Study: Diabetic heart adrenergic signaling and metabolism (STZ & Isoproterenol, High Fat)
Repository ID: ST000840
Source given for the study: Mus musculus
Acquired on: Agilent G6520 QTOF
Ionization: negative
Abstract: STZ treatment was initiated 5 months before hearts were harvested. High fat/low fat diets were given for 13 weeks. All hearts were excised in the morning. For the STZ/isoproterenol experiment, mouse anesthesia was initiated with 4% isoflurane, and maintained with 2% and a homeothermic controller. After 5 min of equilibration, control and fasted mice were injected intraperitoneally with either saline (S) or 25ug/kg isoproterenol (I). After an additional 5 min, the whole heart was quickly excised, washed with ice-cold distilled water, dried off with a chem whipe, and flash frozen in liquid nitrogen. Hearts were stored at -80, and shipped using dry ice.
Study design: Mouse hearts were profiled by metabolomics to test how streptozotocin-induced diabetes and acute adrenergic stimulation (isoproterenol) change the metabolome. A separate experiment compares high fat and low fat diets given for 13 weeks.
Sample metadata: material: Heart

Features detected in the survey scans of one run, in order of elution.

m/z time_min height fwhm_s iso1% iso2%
174.059 28.52 8.3e2 17 - -
195.908 28.54 1.2e3 6 - -
1112.985 28.54 1.1e3 96 - -
273.884 28.54 1.0e3 43 - -
330.979 28.54 8.6e2 29 - -
489.278 28.54 7.5e2 12 - -
447.268 28.54 6.8e2 28 - -
247.048 28.56 1.1e3 7 - -
287.910 28.56 6.4e2 8 - -
691.976 28.56 6.2e2 114 - -
440.872 28.57 6.4e2 38 - -
466.132 28.57 6.1e2 22 - -
285.099 28.59 9.9e2 35 - -
422.227 28.59 8.1e2 5 - -
198.957 28.62 1.6e3 10 - -
494.968 28.62 6.4e2 19 - -
345.090 28.62 6.0e2 7 - -
318.149 28.64 6.8e2 47 - -
338.897 28.64 6.4e2 8 - -
325.185 28.66 1.1e3 45 - -
214.914 28.67 1.1e3 87 - -
289.062 28.67 1.0e3 9 - -
259.923 28.69 1.4e3 37 - -
330.924 28.69 1.2e3 9 - -
442.139 28.71 8.2e2 17 - -
871.620 28.71 6.2e2 6 - -
177.039 28.72 7.1e2 8 - -
276.934 28.72 6.9e2 21 - -
659.200 28.74 1.6e3 54 59 36
390.314 28.74 8.9e2 13 - -
380.901 28.74 7.1e2 12 - -
195.907 28.76 1.4e3 286 - -
407.275 28.76 1.1e3 26 - -
695.174 28.76 8.1e2 15 - -
230.917 28.76 6.0e2 67 - -
314.905 28.77 1.1e3 78 - -
465.131 28.77 1.1e3 16 - -
325.028 28.77 1.0e3 44 - -
156.950 28.77 8.0e2 23 - -
197.809 28.77 6.3e2 60 - -
